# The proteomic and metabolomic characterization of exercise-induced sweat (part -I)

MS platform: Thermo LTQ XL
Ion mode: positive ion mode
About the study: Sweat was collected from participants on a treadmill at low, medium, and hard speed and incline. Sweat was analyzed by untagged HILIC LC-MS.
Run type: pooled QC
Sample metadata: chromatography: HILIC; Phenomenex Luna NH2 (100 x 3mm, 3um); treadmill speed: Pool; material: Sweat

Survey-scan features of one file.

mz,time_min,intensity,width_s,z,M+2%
261.132,0.92,1.3e5,3,-,-
212.148,0.95,1.2e5,2,-,-
87.092,0.99,1.2e5,2,-,-
72.081,1.02,8.8e4,1,-,-
124.087,1.04,1.2e5,4,-,-
87.091,1.07,1.2e5,2,-,-
121.039,1.11,1.4e5,2,-,-
141.054,1.12,1.2e5,3,-,-
90.091,1.13,7.6e4,1,-,-
212.148,1.15,1.2e5,1,-,-
326.217,1.16,9.7e4,1,-,-
255.219,1.18,1.1e5,1,-,-
285.046,1.25,1.4e5,4,-,-
301.285,1.26,1.1e5,1,-,-
74.060,1.31,1.3e5,4,-,-
344.299,1.31,1.2e5,1,-,-
283.051,1.34,1.4e5,4,-,-
186.876,1.34,1.4e5,1,-,-
287.044,1.34,1.3e5,3,-,-
79.989,1.36,1.1e5,2,-,-
72.080,1.37,6.7e4,1,-,-
283.051,1.37,1.4e5,5,-,-
186.872,1.38,1.4e5,3,-,-
120.102,1.42,1.3e5,2,-,-
273.167,1.50,1.1e5,2,-,-
87.091,1.53,1.4e5,4,-,-
87.091,1.58,1.1e5,4,-,-
73.075,1.61,8.8e4,1,-,-
186.874,1.66,1.3e5,1,-,-
83.060,1.68,8.7e4,2,-,-
90.055,1.69,9.9e4,3,-,-
87.091,1.69,1.1e5,1,-,-
134.118,1.72,1.4e5,2,-,-
104.107,1.77,1.2e5,2,-,-
90.055,1.85,9.5e4,1,-,-
73.075,1.89,9.7e4,2,-,-
73.076,1.98,1.3e5,4,-,-
124.087,1.99,1.2e5,9,-,-
90.055,2.00,1.0e5,3,-,-
87.091,2.02,1.2e5,1,-,-
186.886,2.06,1.3e5,1,-,-
73.076,2.10,1.0e5,2,-,-
73.076,2.18,8.3e4,1,-,-
273.167,2.19,1.2e5,1,-,-
90.055,2.22,1.1e5,1,-,-
124.087,2.23,1.3e5,8,-,-
143.048,2.23,9.3e4,3,-,-
87.091,2.27,1.2e5,5,-,-
83.060,2.28,8.7e4,1,-,-
90.055,2.30,1.3e5,4,-,-
409.152,2.30,1.2e5,1,-,-
186.871,2.36,1.4e5,2,-,-
124.087,2.38,1.2e5,4,-,-
217.104,2.41,1.2e5,5,-,-
90.091,2.43,1.3e5,3,-,-
409.154,2.44,1.2e5,2,-,-
90.055,2.45,1.3e5,2,-,-
186.896,2.45,1.2e5,2,-,-
217.105,2.46,1.4e5,4,-,-
124.087,2.46,1.1e5,1,-,-
186.867,2.48,1.4e5,1,-,-
86.096,2.49,8.9e4,1,-,-
73.076,2.50,8.3e4,2,-,-
186.853,2.51,1.3e5,1,-,-
76.075,2.51,1.3e5,1,-,-
124.087,2.52,1.4e5,2,-,-
409.150,2.57,1.1e5,2,-,-
124.087,2.57,1.1e5,6,-,-
87.091,2.60,1.1e5,4,-,-
217.104,2.61,1.3e5,2,-,-
409.150,2.66,1.1e5,1,-,-
87.092,2.70,1.2e5,5,-,-
90.055,2.70,9.8e4,3,-,-
124.087,2.71,1.2e5,4,-,-
144.102,2.72,7.9e4,2,-,-
73.076,2.75,8.4e4,1,-,-
90.091,2.78,1.2e5,4,-,-
195.123,2.79,1.2e5,3,-,-
174.014,2.82,1.3e5,2,-,-
186.860,2.93,1.3e5,1,-,-
186.885,2.94,1.4e5,2,-,-
195.123,2.97,1.3e5,3,-,-
61.039,3.00,1.0e5,4,-,-
90.091,3.05,9.8e4,2,-,-
90.055,3.06,1.1e5,4,-,-
139.050,3.07,1.3e5,3,-,-
217.104,3.10,1.2e5,1,-,-
90.055,3.13,1.0e5,2,-,-
124.086,3.13,1.0e5,2,-,-
61.039,3.15,1.4e5,3,-,-
139.050,3.16,1.3e5,9,-,-
166.086,3.18,1.3e5,3,-,-
186.884,3.20,1.2e5,1,-,-
409.148,3.20,1.4e5,2,-,-
75.100,3.21,9.2e4,2,-,-
217.104,3.23,1.3e5,1,-,-
87.092,3.24,1.3e5,3,-,-
166.086,3.25,1.0e5,2,-,-
87.092,3.30,1.1e5,1,-,-
409.153,3.31,1.3e5,3,-,-
